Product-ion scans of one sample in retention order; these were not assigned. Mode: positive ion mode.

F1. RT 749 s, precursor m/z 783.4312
m/z	230.9915	270.9853	273.1794	274.1837	288.9958	307.2236	329.0269	453.2779	555.2194	556.2227	783.4275
Height	1.4	11.6	9.7	1.1	2.3	1.3	5.2	1.1	100.0	20.8	34.9

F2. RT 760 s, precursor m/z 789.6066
m/z	117.0905	195.0019	198.9742	305.2907	308.0949	325.2333	326.2356	351.2466	394.4445	417.8709	561.4449	562.4447	563.4567	789.6062
Height	1.6	3.0	1.2	1.2	1.7	3.0	1.8	2.2	1.2	1.2	6.0	2.7	11.5	100.0

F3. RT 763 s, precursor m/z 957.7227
m/z	76.9824	227.9440	265.0925	409.0849	458.6533	537.2503	540.8302	546.0639	616.9390	657.4514	658.4557	660.3857	698.4874	957.7183
Height	0.9	0.8	0.8	0.9	0.9	0.9	0.9	1.0	0.8	22.4	8.5	0.9	0.9	100.0

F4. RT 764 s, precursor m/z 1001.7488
m/z	264.1617	280.7533	282.0448	389.3696	435.3838	503.0387	514.9199	646.8286	701.4664	846.2602	853.9361	868.5089	942.4740	1001.7466
Height	6.8	6.6	6.3	5.8	5.9	6.2	6.4	5.8	13.4	6.0	5.9	6.2	5.9	100.0

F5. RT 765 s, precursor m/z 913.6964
m/z	69.8911	132.0117	139.1702	155.0775	197.1289	230.0634	289.7620	393.8288	613.4263	614.4299	615.4359	658.8079	725.9596	913.6912
Height	0.8	0.8	0.9	0.9	1.0	0.9	0.8	0.9	40.8	13.5	0.9	0.8	0.8	100.0

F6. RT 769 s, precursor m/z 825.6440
m/z	196.0125	290.1749	525.3743	526.3776	825.6395
Height	1.0	0.9	88.5	22.0	100.0

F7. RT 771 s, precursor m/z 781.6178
m/z	285.2394	325.2310	345.2003	481.3483	482.3519	553.1980	555.3986	617.2386	781.6141
Height	1.5	2.3	1.2	100.0	17.8	2.0	9.6	1.3	81.9

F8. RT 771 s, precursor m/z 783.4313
m/z	270.9846	273.1795	285.2418	288.9965	307.2243	329.0275	481.3488	482.3517	483.3542	555.2191	555.3896	556.2178	557.4057	783.4278
Height	9.6	8.2	1.3	1.9	1.6	4.8	7.0	10.6	3.0	100.0	2.5	2.5	2.5	50.8

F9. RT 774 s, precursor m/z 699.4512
m/z	69.8969	139.1159	607.4243	699.4460
Height	0.6	0.8	0.6	100.0

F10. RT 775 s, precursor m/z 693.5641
m/z	59.8928	97.9849	227.1988	244.2695	255.2299	256.2341	267.1340	323.2542	393.2964	505.3476	693.5539
Height	2.5	3.4	6.2	2.9	4.8	3.3	3.1	8.2	100.0	6.0	53.8

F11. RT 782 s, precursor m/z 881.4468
m/z	270.9851	288.9955	321.1796	323.0863	323.1944	329.0267	367.1118	443.3318	487.3585	603.2188	604.2230	605.2344	606.2376	881.4436
Height	32.1	6.8	17.9	7.2	18.3	17.8	4.7	4.8	4.9	100.0	29.8	76.1	19.9	55.0

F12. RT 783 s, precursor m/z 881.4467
m/z	270.9851	288.9949	321.1788	323.0861	323.1949	329.0266	367.1114	443.3322	487.3591	603.2191	604.2218	605.2345	606.2380	881.4438
Height	31.9	5.5	15.0	8.5	19.1	23.0	7.3	4.0	6.5	100.0	27.3	73.2	19.9	56.1

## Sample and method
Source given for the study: environmental samples
Instrument: LTQ Orbitrap Elite
Extract: PPL solid-phase extraction
Setting: pier ocean water
Method: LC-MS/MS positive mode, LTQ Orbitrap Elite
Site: Imperial Beach
Material: seawater or river water
Latitude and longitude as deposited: 32.58 N, 117.14 W
Project: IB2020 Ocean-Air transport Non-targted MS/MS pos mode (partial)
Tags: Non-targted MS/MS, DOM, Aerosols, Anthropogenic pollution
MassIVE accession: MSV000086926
